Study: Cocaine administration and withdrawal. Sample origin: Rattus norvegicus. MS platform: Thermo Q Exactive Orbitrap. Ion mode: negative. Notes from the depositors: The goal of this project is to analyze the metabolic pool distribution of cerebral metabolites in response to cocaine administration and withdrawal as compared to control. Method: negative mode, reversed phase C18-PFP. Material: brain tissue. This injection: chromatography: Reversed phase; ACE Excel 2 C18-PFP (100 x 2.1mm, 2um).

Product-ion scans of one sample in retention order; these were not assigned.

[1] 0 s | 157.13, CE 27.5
• 95.12 6
• 99.12 7
• 100.95 10
• 112.16 15
• 112.89 61
• 117.12 7
• 127.06 5
• 138.56 49
• 139.31 21
• 157.04 999

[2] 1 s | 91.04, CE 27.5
• 58.92 31
• 70.93 44
• 75.01 5
• 88.93 39
• 90.84 999

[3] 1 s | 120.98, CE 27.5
• 76.88 38
• 120.91 999

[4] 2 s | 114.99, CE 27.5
• 70.90 20
• 96.99 21
• 114.95 999

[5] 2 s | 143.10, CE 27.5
• 73.09 6
• 81.01 12
• 97.07 10
• 98.89 79
• 99.85 5
• 115.03 7
• 125.05 14
• 143.13 999

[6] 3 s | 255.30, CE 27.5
• 211.11 233
• 233.13 114
• 236.98 999
• 237.99 164
• 239.60 45
• 246.97 52
• 255.15 168

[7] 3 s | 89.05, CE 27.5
• 88.02 43
• 88.97 999

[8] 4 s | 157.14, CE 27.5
• 71.03 6
• 94.97 17
• 101.15 13
• 111.10 20
• 112.92 107
• 138.32 22
• 139.23 18
• 157.10 999

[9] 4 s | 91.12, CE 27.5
• 58.90 20
• 71.00 66
• 88.94 17
• 90.95 999

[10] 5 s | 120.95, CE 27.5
• 76.94 53
• 92.97 5
• 120.93 999

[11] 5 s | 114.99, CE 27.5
• 70.98 16
• 97.01 10
• 114.95 999

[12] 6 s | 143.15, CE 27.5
• 85.10 5
• 87.05 5
• 97.01 9
• 97.99 5
• 98.97 55
• 100.87 6
• 113.04 5
• 115.08 6
• 124.96 47
• 143.03 999

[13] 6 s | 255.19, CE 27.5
• 113.04 42
• 183.08 47
• 192.07 86
• 198.67 35
• 211.03 80
• 225.01 42
• 233.97 58
• 236.89 999
• 238.00 110
• 246.75 180
• 255.03 284

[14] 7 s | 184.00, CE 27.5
• 56.86 180
• 64.21 31
• 67.15 48
• 68.96 200
• 88.93 739
• 97.08 54
• 100.89 194
• 109.17 282
• 119.15 93
• 120.93 142
• 123.98 103
• 135.20 56
• 137.23 72
• 139.05 999
• 140.15 348
• 147.14 102
• 148.08 53
• 153.13 101
• 154.92 276
• 157.01 94
• 165.00 867
• 166.40 60

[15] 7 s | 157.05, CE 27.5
• 94.90 5
• 97.16 11
• 111.06 7
• 112.99 97
• 125.07 5
• 139.04 58
• 157.01 999

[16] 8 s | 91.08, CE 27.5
• 59.08 22
• 70.91 49
• 88.90 22
• 90.98 999

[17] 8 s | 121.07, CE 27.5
• 77.01 35
• 120.94 999

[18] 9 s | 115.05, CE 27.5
• 70.85 20
• 96.73 15
• 114.99 999

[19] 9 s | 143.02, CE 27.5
• 70.90 20
• 87.12 8
• 98.97 45
• 113.94 20
• 114.99 11
• 125.13 51
• 143.02 999

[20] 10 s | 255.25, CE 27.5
• 112.78 41
• 148.21 88
• 193.20 126
• 195.17 81
• 211.18 105
• 233.47 56
• 236.33 239
• 236.96 999
• 237.89 231
• 246.15 229
• 246.75 135
• 255.13 559

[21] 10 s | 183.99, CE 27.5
• 57.15 137
• 89.10 535
• 101.03 96
• 108.89 298
• 110.08 30
• 123.15 33
• 125.23 47
• 139.01 999
• 140.04 308
• 141.05 160
• 147.17 92
• 150.93 64
• 153.24 100
• 154.60 82
• 165.02 500
• 166.88 33

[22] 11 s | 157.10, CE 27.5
• 70.93 8
• 97.04 5
• 99.07 8
• 110.81 14
• 112.99 64
• 128.84 7
• 138.00 11
• 139.13 45
• 157.02 999

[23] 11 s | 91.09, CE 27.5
• 58.99 27
• 60.91 11
• 70.92 57
• 89.01 18
• 90.97 999

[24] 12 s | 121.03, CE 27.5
• 76.99 33
• 120.95 999

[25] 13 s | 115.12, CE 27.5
• 58.98 7
• 71.02 16
• 97.06 15
• 114.91 999

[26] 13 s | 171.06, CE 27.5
• 71.05 12
• 81.12 25
• 84.98 21
• 86.89 9
• 97.02 22
• 101.12 19
• 109.06 15
• 110.86 9
• 125.05 68
• 126.08 78
• 127.11 280
• 142.92 15
• 152.11 50
• 153.06 196
• 154.02 15
• 171.03 999

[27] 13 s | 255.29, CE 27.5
• 179.92 37
• 192.11 70
• 210.93 36
• 212.38 56
• 225.23 57
• 235.81 107
• 236.87 999
• 237.89 180
• 245.93 84
• 255.04 204

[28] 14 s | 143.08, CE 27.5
• 72.95 12
• 96.87 8
• 99.07 41
• 113.11 11
• 125.05 36
• 143.10 999

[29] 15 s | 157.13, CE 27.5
• 99.01 14
• 111.04 16
• 111.85 6
• 112.99 70
• 139.11 57
• 157.10 999

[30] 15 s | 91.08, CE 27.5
• 59.00 26
• 70.97 53
• 74.93 13
• 88.86 15
• 91.08 999

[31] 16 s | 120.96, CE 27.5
• 76.94 40
• 101.02 5
• 120.91 999

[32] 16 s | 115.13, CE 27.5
• 70.97 17
• 96.98 20
• 114.97 999

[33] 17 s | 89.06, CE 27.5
• 87.94 61
• 89.02 999

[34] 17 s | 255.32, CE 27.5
• 182.07 33
• 211.21 94
• 235.79 149
• 236.97 999
• 238.19 101
• 247.51 38
• 255.12 373

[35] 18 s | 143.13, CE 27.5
• 97.02 6
• 98.98 70
• 110.99 6
• 112.89 6
• 124.94 48
• 143.07 999

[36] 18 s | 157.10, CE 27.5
• 99.14 7
• 111.10 18
• 113.01 121
• 116.90 10
• 138.07 8
• 139.05 80
• 157.10 999

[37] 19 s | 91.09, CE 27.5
• 58.92 40
• 71.03 33
• 90.94 999

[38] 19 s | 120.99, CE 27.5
• 76.91 36
• 93.03 7
• 120.87 999

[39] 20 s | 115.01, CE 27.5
• 71.00 11
• 86.90 6
• 96.96 14
• 115.01 999

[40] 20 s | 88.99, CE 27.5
• 88.86 999

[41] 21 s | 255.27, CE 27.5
• 127.03 32
• 165.03 53
• 182.87 47
• 193.04 77
• 211.25 105
• 227.07 82
• 234.12 34
• 235.38 92
• 236.84 999
• 238.04 199
• 246.37 86
• 255.16 344

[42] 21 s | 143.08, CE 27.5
• 80.99 6
• 87.11 14
• 96.98 19
• 98.09 9
• 98.98 43
• 125.02 87
• 125.96 10
• 142.98 999

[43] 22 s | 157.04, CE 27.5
• 59.06 13
• 84.98 11
• 95.03 9
• 100.92 10
• 111.11 10
• 111.92 21
• 112.99 82
• 113.90 21
• 126.81 11
• 139.08 38
• 157.07 999

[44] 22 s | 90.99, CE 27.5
• 58.94 29
• 70.91 32
• 89.08 21
• 90.85 999

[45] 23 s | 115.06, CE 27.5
• 71.01 22
• 72.00 6
• 97.09 7
• 114.96 999

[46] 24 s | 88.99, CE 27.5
• 88.94 999

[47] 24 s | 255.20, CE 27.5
• 167.14 31
• 192.05 44
• 210.11 58
• 211.06 103
• 214.92 50
• 235.79 144
• 236.91 999
• 237.90 157
• 238.72 35
• 255.09 215

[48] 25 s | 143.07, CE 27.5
• 83.04 5
• 97.01 8
• 99.06 25
• 111.06 6
• 124.99 56
• 143.13 999

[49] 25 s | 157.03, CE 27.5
• 96.10 7
• 111.07 10
• 112.83 124
• 139.03 46
• 141.97 6
• 157.14 999

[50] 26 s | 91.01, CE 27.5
• 58.90 54
• 70.88 55
• 88.89 22
• 90.91 999

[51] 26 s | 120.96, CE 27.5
• 76.97 54
• 120.98 999
